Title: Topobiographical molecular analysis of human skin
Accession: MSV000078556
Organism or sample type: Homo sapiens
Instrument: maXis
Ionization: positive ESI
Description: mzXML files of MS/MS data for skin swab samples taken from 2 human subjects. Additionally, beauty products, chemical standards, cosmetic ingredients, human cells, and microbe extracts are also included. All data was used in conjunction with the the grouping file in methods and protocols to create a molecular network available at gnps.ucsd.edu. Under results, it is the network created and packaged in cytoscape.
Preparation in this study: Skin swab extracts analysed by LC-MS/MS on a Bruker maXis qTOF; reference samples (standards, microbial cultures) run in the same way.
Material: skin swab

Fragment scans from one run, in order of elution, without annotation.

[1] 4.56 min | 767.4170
tall [>40%]:
365.278
medium [10-40%]:
240.233; 365.137; 366.281; 425.123
short [<10%]:
126.052; 145.100; 205.096; 307.276; 366.143; 367.279; 387.744; 613.051; 704.009

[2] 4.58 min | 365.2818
tall [>40%]:
365.277
medium [10-40%]:
126.053; 262.214; 307.272
short [<10%]:
117.091; 189.089; 228.128; 240.239; 261.187; 271.177; 280.221; 308.273; 348.269; 350.242

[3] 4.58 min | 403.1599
tall [>40%]:
183.032; 228.079; 241.071; 284.019; 287.054; 297.034; 301.074; 315.049; 327.078; 329.073; 330.074; 345.095; 354.076; 401.127

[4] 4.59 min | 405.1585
tall [>40%]:
403.140
medium [10-40%]:
211.023; 241.070; 339.057; 405.156
short [<10%]:
115.042; 139.052; 165.029; 183.030; 242.077; 301.050; 302.082; 312.061; 330.071

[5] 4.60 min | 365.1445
tall [>40%]:
93.047; 126.062; 137.105; 155.108; 165.062; 200.135; 236.112; 253.134; 253.992; 262.216; 282.089; 287.200; 321.061; 349.213

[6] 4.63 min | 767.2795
tall [>40%]:
365.134; 425.119
medium [10-40%]:
366.139; 367.145; 395.071; 396.074; 426.126
short [<10%]:
183.061; 221.136; 349.200; 366.102; 481.297; 496.259; 581.039

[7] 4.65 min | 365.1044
tall [>40%]:
115.054; 149.132; 158.083; 184.082; 285.182; 303.092; 319.146; 329.260; 335.052; 337.230; 340.095; 342.243; 348.257; 350.074

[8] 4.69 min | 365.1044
tall [>40%]:
365.100
medium [10-40%]:
142.122; 243.101; 247.178; 313.109; 335.062; 350.082
short [<10%]:
135.001; 147.080; 219.096; 253.071; 277.188; 303.137; 339.238

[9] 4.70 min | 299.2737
tall [>40%]:
240.232
medium [10-40%]:
241.234; 257.247; 299.270
short [<10%]:
101.058; 109.098; 123.118; 125.100; 236.167; 256.215; 258.124; 258.252; 279.191; 280.227

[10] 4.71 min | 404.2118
tall [>40%]:
105.070; 121.064; 387.184
medium [10-40%]:
106.075; 119.047; 129.055; 139.008; 259.058; 267.124; 268.127; 315.045; 369.173; 388.181; 404.207

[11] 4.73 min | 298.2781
tall [>40%]:
240.233
medium [10-40%]:
123.115; 250.250; 257.248; 258.246; 280.262; 281.265
short [<10%]:
93.057; 95.084; 109.076; 179.187; 187.121; 197.184; 268.160

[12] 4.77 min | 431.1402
tall [>40%]:
183.031; 258.056; 287.057; 288.062; 313.033; 314.041; 315.050; 315.080; 327.047; 329.071; 339.056; 341.060; 343.045; 358.069

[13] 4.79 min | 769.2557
tall [>40%]:
337.104; 455.132
medium [10-40%]:
105.068; 335.180; 335.216; 338.109; 425.090
short [<10%]:
215.136; 243.157; 316.111; 337.159; 337.222; 457.956; 749.812

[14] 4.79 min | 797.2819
tall [>40%]:
365.135
medium [10-40%]:
366.136; 425.079; 440.098; 455.127; 456.136
short [<10%]:
283.065; 305.221; 363.213; 365.188; 366.244; 391.259; 457.144; 493.106

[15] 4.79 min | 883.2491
tall [>40%]:
455.132
medium [10-40%]:
425.083; 456.134
short [<10%]:
426.085; 440.106; 453.114

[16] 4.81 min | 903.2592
tall [>40%]:
471.106
medium [10-40%]:
215.128; 472.105; 473.102
short [<10%]:
125.058; 139.988; 153.976; 213.093; 330.170; 347.056; 402.212; 454.139; 471.220; 862.471

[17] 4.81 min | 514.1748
tall [>40%]:
455.133
medium [10-40%]:
257.247; 389.068; 456.130; 457.140; 462.139
short [<10%]:
239.146; 254.147; 271.036; 288.148; 367.048; 397.061; 417.137; 461.319

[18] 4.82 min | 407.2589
tall [>40%]:
407.254
medium [10-40%]:
121.042; 389.244; 405.220
short [<10%]:
93.049; 122.987; 129.092; 184.090; 219.058; 272.075; 350.156; 361.168; 386.789; 405.123

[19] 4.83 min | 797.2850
tall [>40%]:
365.136
medium [10-40%]:
366.138; 367.132; 425.081; 455.130; 456.140
short [<10%]:
326.183; 368.172; 370.874; 426.094; 563.995; 570.278; 736.178; 766.844

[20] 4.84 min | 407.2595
tall [>40%]:
407.254
medium [10-40%]:
121.040; 389.243; 405.120; 405.256
short [<10%]:
118.979; 195.127; 209.113; 210.896; 240.057; 301.167; 323.228; 337.102; 390.249

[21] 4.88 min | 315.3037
tall [>40%]:
254.246
medium [10-40%]:
149.060; 255.251; 279.191; 315.300
short [<10%]:
132.978; 167.033; 177.093; 205.193; 256.259; 279.224; 295.197; 298.320; 313.160

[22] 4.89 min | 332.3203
tall [>40%]:
149.060
medium [10-40%]:
98.986; 105.034; 111.083; 139.114; 230.005; 245.088; 251.079; 270.279; 279.230; 294.105; 315.154; 316.282; 330.296

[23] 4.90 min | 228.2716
tall [>40%]:
228.268
medium [10-40%]:
97.990; 109.100; 114.099; 133.968; 145.954; 176.976; 181.949; 186.094; 206.085; 209.182; 212.236; 218.038

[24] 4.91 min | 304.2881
tall [>40%]:
304.286
medium [10-40%]:
268.263; 286.273
short [<10%]:
122.081; 143.108; 177.122; 183.072; 186.137; 240.236; 241.236; 242.240; 256.261; 287.209; 288.199

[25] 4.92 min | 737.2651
tall [>40%]:
365.135
medium [10-40%]:
365.064; 366.073; 366.142; 367.145; 395.109; 396.113
short [<10%]:
105.060; 119.089; 133.086; 363.196; 530.018; 694.551; 735.420

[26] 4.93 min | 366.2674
tall [>40%]:
348.252
medium [10-40%]:
210.115; 224.131; 349.255; 366.262
short [<10%]:
128.063; 139.055; 143.105; 156.062; 173.131; 204.143; 286.059; 331.309; 335.080

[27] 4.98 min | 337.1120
tall [>40%]:
133.102; 335.222
medium [10-40%]:
104.997; 187.031; 197.134; 203.133; 213.177; 218.053; 263.128; 331.217; 335.007; 335.188

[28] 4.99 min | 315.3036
tall [>40%]:
254.248; 298.273; 315.302
medium [10-40%]:
111.116; 137.133; 149.060; 250.256; 255.249; 268.952; 280.264
short [<10%]:
145.064; 150.060; 161.125; 241.056

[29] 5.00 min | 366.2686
tall [>40%]:
348.255
medium [10-40%]:
106.061; 110.072; 147.055; 187.132; 210.113; 212.125; 221.087; 230.120; 236.931; 251.022; 359.247; 364.329; 366.263

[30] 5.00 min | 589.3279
tall [>40%]:
227.127; 397.219; 401.215; 415.232; 553.299; 571.312
medium [10-40%]:
213.112; 228.129; 337.109; 383.205; 402.218; 554.305; 555.308; 572.313

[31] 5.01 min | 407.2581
tall [>40%]:
407.256
medium [10-40%]:
121.039; 157.117; 287.163; 389.240; 390.243
short [<10%]:
105.040; 139.051; 184.065; 211.101; 245.188; 287.204; 351.165; 391.246

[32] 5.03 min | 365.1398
tall [>40%]:
365.137
medium [10-40%]:
348.252
short [<10%]:
123.084; 130.051; 147.080; 155.108; 161.059; 194.109; 285.223; 299.190; 306.914; 319.162; 326.056; 349.256

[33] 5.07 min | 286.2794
tall [>40%]:
268.264
medium [10-40%]:
238.254; 269.265
short [<10%]:
109.105; 135.114; 137.067; 193.990; 207.208; 239.260; 243.237; 250.258; 251.199; 251.251; 252.243

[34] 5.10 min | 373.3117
tall [>40%]:
254.248
medium [10-40%]:
255.249
short [<10%]:
150.066; 185.187; 203.031; 203.179; 249.140; 253.723; 256.254; 268.265; 313.212; 337.292; 371.387

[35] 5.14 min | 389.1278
tall [>40%]:
389.122
medium [10-40%]:
169.011; 197.010; 288.060; 295.228; 329.026; 343.052; 387.364
short [<10%]:
189.051; 248.123; 267.071; 270.797; 300.064; 341.916

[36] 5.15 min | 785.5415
tall [>40%]:
268.265; 371.328
medium [10-40%]:
269.269; 372.331

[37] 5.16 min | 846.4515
tall [>40%]:
415.211; 437.193
medium [10-40%]:
119.086; 135.082; 281.137; 416.217; 432.239
short [<10%]:
107.086; 268.264; 282.142; 417.222; 418.214; 433.240; 438.194

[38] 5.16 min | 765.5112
tall [>40%]:
351.299
medium [10-40%]:
290.242; 336.275; 352.303; 393.310; 437.193; 438.204
short [<10%]:
201.129; 291.248; 352.343; 353.305; 481.232; 650.389; 763.627

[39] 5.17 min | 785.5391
tall [>40%]:
268.265; 371.327
medium [10-40%]:
269.267; 372.330
short [<10%]:
373.334

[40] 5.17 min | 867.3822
tall [>40%]:
453.169
medium [10-40%]:
454.171; 455.171
short [<10%]:
153.054; 268.265; 269.079; 329.313; 371.326; 437.194; 451.269; 453.271; 454.338; 456.166; 569.994

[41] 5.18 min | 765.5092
tall [>40%]:
351.299
medium [10-40%]:
177.111; 290.248; 306.149; 352.303; 437.187; 438.196; 439.204
short [<10%]:
237.161; 352.213; 355.414; 428.247; 454.168; 570.445

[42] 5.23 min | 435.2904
tall [>40%]:
435.284
medium [10-40%]:
119.086; 121.039; 417.277
short [<10%]:
120.950; 133.086; 227.978; 233.194; 325.196; 350.130; 353.090; 415.210; 418.286; 433.201

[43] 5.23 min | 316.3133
tall [>40%]:
106.088; 149.062; 163.075; 177.093; 279.238; 314.330
medium [10-40%]:
91.054; 101.028; 105.035; 137.133; 150.061; 184.095; 192.144; 298.272

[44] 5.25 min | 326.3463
tall [>40%]:
268.263
medium [10-40%]:
326.342
short [<10%]:
99.042; 101.058; 141.091; 220.198; 244.233; 253.194; 265.005; 269.177; 285.280; 286.280; 298.152; 301.153

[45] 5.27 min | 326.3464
tall [>40%]:
268.264
medium [10-40%]:
285.278; 308.295
short [<10%]:
115.977; 123.117; 151.108; 153.091; 195.174; 205.193; 209.119; 228.119; 293.219; 309.297; 313.072

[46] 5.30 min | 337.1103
tall [>40%]:
335.221
medium [10-40%]:
130.090; 211.145

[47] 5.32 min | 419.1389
tall [>40%]:
419.133
medium [10-40%]:
346.061
short [<10%]:
165.054; 199.146; 210.919; 227.135; 257.052; 264.051; 305.058; 316.023; 316.057; 328.064; 329.063; 389.082

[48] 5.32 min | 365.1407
tall [>40%]:
365.136
short [<10%]:
190.956; 231.973; 243.097; 253.058; 265.151; 323.119; 341.141; 348.256; 363.210

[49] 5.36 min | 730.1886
tall [>40%]:
416.068; 434.076
medium [10-40%]:
105.033; 149.061; 179.000; 215.022
short [<10%]:
160.991; 197.010; 267.053; 337.107; 345.078; 414.279; 415.280; 730.195

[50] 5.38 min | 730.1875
tall [>40%]:
416.065; 434.075
medium [10-40%]:
149.058; 179.001; 197.013; 281.962; 337.101; 417.076; 435.077; 436.086
short [<10%]:
105.034; 249.047; 252.138; 438.061

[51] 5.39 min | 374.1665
tall [>40%]:
149.061
medium [10-40%]:
105.036; 150.064
short [<10%]:
150.088; 151.066; 167.146; 196.175; 229.048; 253.067; 256.237; 268.263; 340.249; 354.305; 357.080

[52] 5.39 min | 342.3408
tall [>40%]:
342.336
medium [10-40%]:
105.034; 163.076; 340.114
short [<10%]:
148.124; 149.060; 164.078; 240.229; 253.219; 259.029; 280.268; 283.027; 287.062; 339.110

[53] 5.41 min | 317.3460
tall [>40%]:
149.061
medium [10-40%]:
105.034; 150.062
short [<10%]:
93.914; 99.088; 105.076; 107.089; 145.084; 148.994; 149.033; 164.121; 199.153; 249.020; 298.315

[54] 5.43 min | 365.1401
tall [>40%]:
365.135
medium [10-40%]:
363.168
short [<10%]:
109.067; 117.074; 158.078; 172.154; 192.153; 195.113; 243.094; 266.178; 294.139; 302.047; 331.262; 363.239

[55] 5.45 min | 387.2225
tall [>40%]:
191.107; 237.148
medium [10-40%]:
129.073; 135.081; 145.065; 173.097; 192.110; 238.152; 254.246; 282.282; 341.130; 359.138; 385.338
short [<10%]:
133.070

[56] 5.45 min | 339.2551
tall [>40%]:
337.103
medium [10-40%]:
247.120; 337.228
short [<10%]:
105.040; 123.042; 163.109; 167.094; 169.089; 211.089; 231.098; 266.139; 274.919; 305.114; 323.120

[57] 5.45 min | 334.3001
tall [>40%]:
149.061
medium [10-40%]:
105.035; 150.064
short [<10%]:
106.041; 121.101; 137.095; 161.094; 173.120; 189.158; 224.208; 253.257; 291.220; 299.252; 332.312

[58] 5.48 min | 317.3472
tall [>40%]:
149.060
medium [10-40%]:
105.034; 141.165; 150.065; 177.090; 223.066
short [<10%]:
127.109; 128.115; 149.086; 191.140; 198.034; 207.131; 236.167; 263.234

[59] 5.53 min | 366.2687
tall [>40%]:
177.162; 189.163; 217.170; 227.156; 267.157; 297.102; 305.099; 341.130; 348.254; 359.132
medium [10-40%]:
110.066; 120.079; 306.112; 347.349

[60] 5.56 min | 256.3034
tall [>40%]:
256.299
short [<10%]:
105.033; 109.103; 111.078; 117.091; 123.113; 125.100; 149.042; 164.070; 183.178; 203.181; 205.084; 213.131; 215.203
